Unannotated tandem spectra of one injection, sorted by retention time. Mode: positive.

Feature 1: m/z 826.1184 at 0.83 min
strong (>30%): 622.0291 188.0704
medium (5-30%): 623.0312 205.0970

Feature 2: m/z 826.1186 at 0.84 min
strong (>30%): 622.0282 188.0697
medium (5-30%): 623.0297 205.0966

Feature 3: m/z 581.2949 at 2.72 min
strong (>30%): 501.3351
medium (5-30%): 502.3388 581.2929 102.0924 318.1722 503.3403 200.1448
weak (<5%): 301.0831 302.1966

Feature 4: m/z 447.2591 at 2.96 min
strong (>30%): 323.1849 447.2574 195.1141
medium (5-30%): 166.0882 196.1165 278.1583 324.1909 260.1490 325.1868 279.1660 207.1070 208.1186 110.0741 221.1282 128.0700 304.1417 129.0694 249.1568

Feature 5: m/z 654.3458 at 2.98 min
strong (>30%): 415.2182 284.1237 212.1390
medium (5-30%): 416.2220 155.0820 243.1328 240.1341 187.0717 256.1289 318.1646 397.2066 302.1357
weak (<5%): 285.1270 261.1431

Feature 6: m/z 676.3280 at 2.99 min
strong (>30%): 676.3269 563.2428
medium (5-30%): 564.2415 536.2704 633.2849
weak (<5%): 520.2056 434.2032 546.2059 219.0758 575.2445 517.2415 169.1364 508.1976 449.1559 322.2073 206.1094 612.7365 634.2771

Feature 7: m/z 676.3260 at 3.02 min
strong (>30%): 676.3270
medium (5-30%): 563.2415 564.2415
weak (<5%): 517.2361 633.2819 520.2023 536.2696 434.1989 416.1908 324.1215 377.2327 437.1976 659.2996 435.2044 225.1012 414.1685 449.1676 562.2574

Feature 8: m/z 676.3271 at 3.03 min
strong (>30%): 676.3282
medium (5-30%): 563.2456 564.2469 434.2032 423.1857
weak (<5%): 633.2893 520.1999 536.2699 545.2395 517.2365 437.1966 437.2195 136.0788 263.1380 147.1136 566.2637 634.2724 433.2116

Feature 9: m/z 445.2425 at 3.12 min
strong (>30%): 382.2153 445.2466 299.1389 185.1066 289.1518 260.1264
medium (5-30%): 213.1001 383.2153 364.2073 323.1835 384.2302 309.1811 229.1340 316.1623 284.1710 158.0984 167.0836 297.1217

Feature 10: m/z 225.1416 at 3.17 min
strong (>30%): 201.1422 132.0858 202.1427 218.1074 166.0866 187.1202 173.1084 180.1016 200.1289 134.1029 149.0808 108.0818 147.0956 188.1262 141.0775 133.0858 130.0652 108.1024

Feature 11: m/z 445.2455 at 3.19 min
strong (>30%): 445.2416 382.2108 299.1366 289.1539 309.1831
medium (5-30%): 260.1266 316.1683 271.1450 229.1281 204.0647 400.2321 336.2043 245.1275 384.2465 443.2356 300.1380 180.1015 385.2275

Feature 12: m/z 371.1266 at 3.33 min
strong (>30%): 166.0867 148.0758
medium (5-30%): 228.0307 167.0919 200.0396 106.0672 265.0869
weak (<5%): 136.0798 249.1245 251.0951 224.1297 186.0197 126.0907 145.0591 118.0676 112.1110

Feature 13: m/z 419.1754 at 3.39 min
strong (>30%): 289.0632 250.0166
medium (5-30%): 261.0321 419.1716 232.0043 290.0668 121.0272 251.0219 193.0971 205.1003
weak (<5%): 146.0970 294.1548 296.1329 319.1626

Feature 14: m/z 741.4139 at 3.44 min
strong (>30%): 415.2170 228.1329 284.1217
medium (5-30%): 416.2198 243.1340 261.1428 514.2842 318.1628 397.2068 741.4132 302.1367 327.2019 359.1533 127.0920 211.1022 341.1456 622.0244 284.1678

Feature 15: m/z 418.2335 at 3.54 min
strong (>30%): 294.1567 193.0963 249.1598
medium (5-30%): 293.1485 295.1599 205.0967 418.2314 180.1002 194.0996 166.0854 233.0925 247.1463
weak (<5%): 261.1194 179.0942 120.0787 319.1667

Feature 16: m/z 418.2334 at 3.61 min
strong (>30%): 294.1567 193.0963 249.1599
medium (5-30%): 293.1493 418.2347 205.0958 295.1612 250.1637 194.0980 247.1449 233.0897 180.0994 166.0863 275.1346 292.1428
weak (<5%): 207.1117 167.0909

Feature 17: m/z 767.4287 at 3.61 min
strong (>30%): 415.2180 254.1493 284.1235
medium (5-30%): 353.2186 416.2198 226.1530 767.4262 514.2861 397.2077 255.1532 243.1324 302.1332 256.1311 155.0785
weak (<5%): 318.1622 180.1038 637.3510 187.0704

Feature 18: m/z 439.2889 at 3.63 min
strong (>30%): 318.1567 180.1015 211.1436 183.1510 229.1536
medium (5-30%): 86.0991 437.2028 116.0689 269.1909 181.1061 326.2046 238.1539 184.1553 157.1047 212.1489 403.2476 123.0821 249.1646

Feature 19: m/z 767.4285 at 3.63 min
strong (>30%): 415.2177 254.1494
medium (5-30%): 353.2140 284.1265 416.2201 397.2055 255.1490 155.0809 243.1342 226.1542 308.1963 302.1340 514.2885 318.1656 256.1284 354.2193 197.1290 767.4359

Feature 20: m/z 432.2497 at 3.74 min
strong (>30%): 308.1735 193.0963 263.1770
medium (5-30%): 205.0966 432.2493 307.1627 309.1766 264.1773 261.1573 194.0996 166.0854 179.0963 290.1641 110.0586
weak (<5%): 251.1008 132.0784 233.0920 176.0701

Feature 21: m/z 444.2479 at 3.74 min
strong (>30%): 180.1024 444.2501 319.1652 206.1146 318.1543
medium (5-30%): 180.0464 181.1026 275.1754 198.0569 204.1005 108.0830 250.1435 267.1745 152.0539 207.1202 126.0922 258.1506 201.1347

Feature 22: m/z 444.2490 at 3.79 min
strong (>30%): 444.2481 206.1180 319.1634 318.1519
medium (5-30%): 275.1733 180.0998 207.1187 204.0994 126.0892 274.1651 320.1714 258.1484 149.0589 82.0632 96.0820 159.1121 369.2429 153.0739

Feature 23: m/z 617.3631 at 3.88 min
strong (>30%): 205.0985 187.1089 318.1815 540.0043 177.1004 319.1851
medium (5-30%): 393.9762 558.0204 477.9811 455.9828 245.1322 217.1356 176.0631 185.0953 213.1620 381.1636 180.0980 329.9577

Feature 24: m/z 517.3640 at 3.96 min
strong (>30%): 517.3630
medium (5-30%): 472.3398
weak (<5%): 388.2840 473.3416 130.0648 229.1500 156.0726 199.1091 303.1079 341.1293 373.1388 166.0872 317.1147 409.2029 225.1624 375.0116 219.1371 145.1039

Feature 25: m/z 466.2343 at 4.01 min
strong (>30%): 342.1568 205.0976 297.1597 341.1495
medium (5-30%): 193.0972 343.1578 207.1143 466.2317 233.0936 166.0868 251.0995 298.1700 319.1643 412.2822 295.1444 323.1387 180.0997 301.1569

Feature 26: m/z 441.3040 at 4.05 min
strong (>30%): 353.2474 371.2552
medium (5-30%): 215.1403 211.1468 169.0979 137.0583 157.1000 358.1087 274.1913 249.1644 335.2425 179.1069 216.1537 229.1586 375.2091 84.0812 340.1074 336.1165

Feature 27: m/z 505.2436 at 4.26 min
strong (>30%): 307.1442
medium (5-30%): 308.1495 171.0916 319.1432 309.1548 382.1748 203.0824
weak (<5%): 180.1013 235.1221 234.1126

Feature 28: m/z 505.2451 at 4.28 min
strong (>30%): 307.1442
medium (5-30%): 308.1499 171.0905 309.1571 203.0816 180.1030 382.1769 235.1212 319.1454 249.1381 310.1601 154.0648
weak (<5%): 172.0932 434.2422 215.0785

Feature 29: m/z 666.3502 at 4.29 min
strong (>30%): 666.3499
medium (5-30%): 425.2551 622.3561 469.2450 417.1861 426.2562
weak (<5%): 275.1749 293.1885 343.1641 373.2006 291.1699 497.2738 623.3608 416.1853 372.1889 148.0751 542.2876 622.0366

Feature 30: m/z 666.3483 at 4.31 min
strong (>30%): 666.3497
medium (5-30%): 425.2539 622.0290 623.3607 622.3643 293.1882 275.1750 469.2547 416.1789 273.1604 524.2554 180.0983 417.1853 166.0865 344.1800 497.2708 372.1947
weak (<5%): 192.0998

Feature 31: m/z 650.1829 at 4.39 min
strong (>30%): 650.1849
medium (5-30%): 591.1679 518.1472 619.1688 592.1846 590.1665 180.0993 222.1132 545.1729 531.1461 647.2820 220.0927 633.3281 337.1081 472.1295 546.1421 391.2121 631.3152

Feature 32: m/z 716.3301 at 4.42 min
strong (>30%): 716.3312
medium (5-30%): 337.0996 275.1741 511.2917 447.2740 273.1532 467.1711 592.2487 353.1766 360.1942 466.2227 713.3578 276.1804 589.2840 175.0730 168.0830 505.2617 212.0698

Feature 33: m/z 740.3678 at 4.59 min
strong (>30%): 740.3703 180.0989 166.0910 593.3310
medium (5-30%): 420.2130 595.3553 543.2669 698.3865 293.1912 344.1749 722.3787 315.1342 275.1765 658.3532 294.1845 191.1170 541.9491 450.2306

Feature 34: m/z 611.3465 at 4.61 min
strong (>30%): 180.1001
medium (5-30%): 181.1062 303.1768 182.0775 168.1075 188.0714 487.2814 300.1562 521.2011 113.0084 355.2604 388.1895 184.0711 447.2694 337.1093 407.2095 115.1233 169.1026

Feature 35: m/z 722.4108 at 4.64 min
strong (>30%): 722.4108
medium (5-30%): 593.3318 275.1798 293.1857 720.3941 344.1800 468.2422 345.1757 678.4136 343.1667 580.3219 511.2981 598.3333 622.0439 579.3170 432.1987 488.2079 469.2384

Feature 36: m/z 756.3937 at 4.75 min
strong (>30%): 756.3986 268.1338 301.1531 344.1737 593.3334 469.2599 280.1331 343.1618
medium (5-30%): 403.1983 632.3021 515.3082 712.4049 302.1646 446.2232 754.3721 270.1422 622.0248 468.2509

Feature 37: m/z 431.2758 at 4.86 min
strong (>30%): 431.2732
medium (5-30%): 339.2675 159.1201 189.1236 261.0745 133.1000 105.0722 414.2952 213.1610 157.1023 185.1338 211.1455 241.1929 255.2071 227.1741 169.1046 171.1140 393.2713

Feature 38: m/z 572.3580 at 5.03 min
strong (>30%): 182.0808 518.3222 337.2506 519.3322 319.2419
medium (5-30%): 136.0771 209.1343 227.1776 165.0552 227.1422 199.1463 213.1637 483.2523 264.1223 320.2463 338.2559 166.0853 241.1933

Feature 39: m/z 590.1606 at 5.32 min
strong (>30%): 590.1594 531.1518
medium (5-30%): 532.1460 180.1056 533.1553 303.1668 588.1724
weak (<5%): 532.1982 517.1313 472.1172 147.1190 472.1553 529.1714 301.1322 181.0055 321.0333 377.2253 159.0910

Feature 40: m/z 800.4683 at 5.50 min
strong (>30%): 409.1621
medium (5-30%): 410.1651 413.2663 411.2500 415.2852 414.2951

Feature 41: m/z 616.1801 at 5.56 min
strong (>30%): 616.1750 557.1623
medium (5-30%): 558.1630 614.1765
weak (<5%): 555.1725 559.1661 498.1460 556.1776 543.1616

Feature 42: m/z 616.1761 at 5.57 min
strong (>30%): 616.1763 557.1617
medium (5-30%): 558.1666 614.1804
weak (<5%): 498.1487 559.1642 555.1650 556.1718

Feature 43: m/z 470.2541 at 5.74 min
strong (>30%): 197.1171
medium (5-30%): 198.1196 196.1114 359.1945 183.1034
weak (<5%): 470.2495 377.1968 184.1083

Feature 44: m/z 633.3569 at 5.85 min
strong (>30%): 633.3545
medium (5-30%): 411.2525 201.1581 157.0676 274.1127 411.0401 145.1033 178.0519 136.0838 86.0607 506.3170 144.1013 166.0838 156.0935 183.1257 447.2079 247.2502 95.0579

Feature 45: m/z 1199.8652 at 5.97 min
strong (>30%): 415.2815
medium (5-30%): 416.2849 433.2921 807.5732 808.5769 434.2958 413.2658

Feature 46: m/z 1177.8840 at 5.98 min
strong (>30%): 357.2784
medium (5-30%): 358.2819 375.2891 785.5902 339.2681
weak (<5%): 786.5942

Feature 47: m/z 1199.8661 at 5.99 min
strong (>30%): 415.2814 413.2661
medium (5-30%): 433.2916 416.2853 807.5721 414.2697 434.2947 808.5775

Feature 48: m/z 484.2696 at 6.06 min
strong (>30%): 197.1183 211.1338 484.2701
medium (5-30%): 212.1379 196.1114 198.1208 210.1274
weak (<5%): 469.2466

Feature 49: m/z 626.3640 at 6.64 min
strong (>30%): 623.0309 624.0379
medium (5-30%): 541.0097 292.2998 622.0257
weak (<5%): 478.9925 477.0118 394.9706 351.9595

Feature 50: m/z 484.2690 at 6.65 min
strong (>30%): 197.1182
medium (5-30%): 198.1210 196.1120

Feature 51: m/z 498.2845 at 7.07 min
strong (>30%): 211.1336 197.1183
medium (5-30%): 498.2845 212.1373 210.1276 198.1210
weak (<5%): 196.1111

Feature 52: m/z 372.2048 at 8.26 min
strong (>30%): 174.9901 189.0046 185.0109 148.9612 176.9877 173.0100
medium (5-30%): 149.0135 191.0016 130.9997 161.0069 213.0429 172.9884 170.9962 203.0213 181.0502 145.0226 327.1652 116.9817

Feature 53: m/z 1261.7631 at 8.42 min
strong (>30%): 366.1393 204.0862
medium (5-30%): 186.0788 367.1431 205.0946 572.5271

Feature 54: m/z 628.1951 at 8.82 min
strong (>30%): 355.0702 223.0642 285.0100 356.0707 225.0435 299.0650 224.0640 357.0706 359.0281
medium (5-30%): 303.0218 167.0542 300.0628 371.1000 286.0125 373.0772 281.0479 360.0193 283.0293

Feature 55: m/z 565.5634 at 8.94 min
strong (>30%): 282.2788 310.3106
medium (5-30%): 283.2787 281.3004 299.3074 309.3263 327.3355 160.0293 184.8967 311.3118 295.0721 395.7605 284.2748 414.3338
weak (<5%): 205.0214 213.0074 366.7411 281.2778

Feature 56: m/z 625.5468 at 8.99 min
strong (>30%): 622.0295 623.0308
medium (5-30%): 624.0308 540.0028 558.0154 541.0082 477.9873
weak (<5%): 455.9881 478.9887

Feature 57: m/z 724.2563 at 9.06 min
strong (>30%): 683.2334 685.2299 684.2339
medium (5-30%): 667.2032 686.2360
weak (<5%): 184.0721 701.2459

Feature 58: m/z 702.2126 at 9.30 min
strong (>30%): 355.0716 299.0621 223.0628 359.0306 356.0707 285.0083 225.0444 371.0994 357.0660
medium (5-30%): 301.0555 286.0123 430.0858 341.0179 303.0179 429.0898 373.0903 361.0252 224.0632

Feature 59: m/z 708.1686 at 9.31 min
strong (>30%): 708.1635
medium (5-30%): 357.0702 302.0677 359.0667 184.0708 301.1815 243.1591 242.0834 497.0239 227.0585 300.0566 182.1165 344.0282 581.4363 575.0068 437.2133 597.9911 224.0655

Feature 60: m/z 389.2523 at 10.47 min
strong (>30%): 389.2504
medium (5-30%): 387.2365 387.2822 193.0815 349.1852 113.9250 369.1635
weak (<5%): 141.0329 184.1215 327.1616 331.2157

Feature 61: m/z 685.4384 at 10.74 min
strong (>30%): 685.4373
weak (<5%): 426.9292 683.5045 175.0331 683.4455 178.9226 383.2240 176.0606 255.0466 201.0683 412.0051 256.0313 185.9017 208.8951 497.2474 216.9987 222.0981 204.9894

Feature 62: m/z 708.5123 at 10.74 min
strong (>30%): 551.3294 607.3924 495.2668 663.4539 608.3968
medium (5-30%): 664.4548 552.3307 496.2763 439.2015 665.4528 609.3999
weak (<5%): 342.7820

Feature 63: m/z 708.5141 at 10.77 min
strong (>30%): 551.3300 495.2690 607.3938 663.4545 552.3342 608.3944
medium (5-30%): 496.2704 664.4601 439.2072 553.3398 609.4036
weak (<5%): 440.2079 497.2760

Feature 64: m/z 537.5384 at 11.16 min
strong (>30%): 282.2794
medium (5-30%): 283.2843 281.2961 299.3085

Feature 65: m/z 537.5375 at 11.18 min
strong (>30%): 282.2798
medium (5-30%): 283.2838 281.2969 299.3063

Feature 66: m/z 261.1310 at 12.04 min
strong (>30%): 261.1311
medium (5-30%): 164.1095 168.0227 246.1583 150.1068 110.0733 103.0282 162.0735 248.1263 119.0610 123.0413 131.0448 120.0569 208.1299 147.0850 151.0742 190.8780 216.1211

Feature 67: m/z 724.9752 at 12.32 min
strong (>30%): 701.9604 703.9584
medium (5-30%): 683.9546 702.9639 711.9602 681.9543 582.0134 602.0264 704.9669 713.9521
weak (<5%): 684.9558 685.9453 637.9453

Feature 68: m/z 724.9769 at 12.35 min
strong (>30%): 701.9588 703.9583
medium (5-30%): 683.9474 702.9624 711.9555 704.9578 681.9583 602.0210 582.0223 685.9493
weak (<5%): 724.9795 713.9908 663.9360 622.0355 684.9494 639.9534

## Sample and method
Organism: Mus musculus
MS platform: impact
Extract: methanol-water (1:1)
Material: caecum tissue
Health: healthy
Method: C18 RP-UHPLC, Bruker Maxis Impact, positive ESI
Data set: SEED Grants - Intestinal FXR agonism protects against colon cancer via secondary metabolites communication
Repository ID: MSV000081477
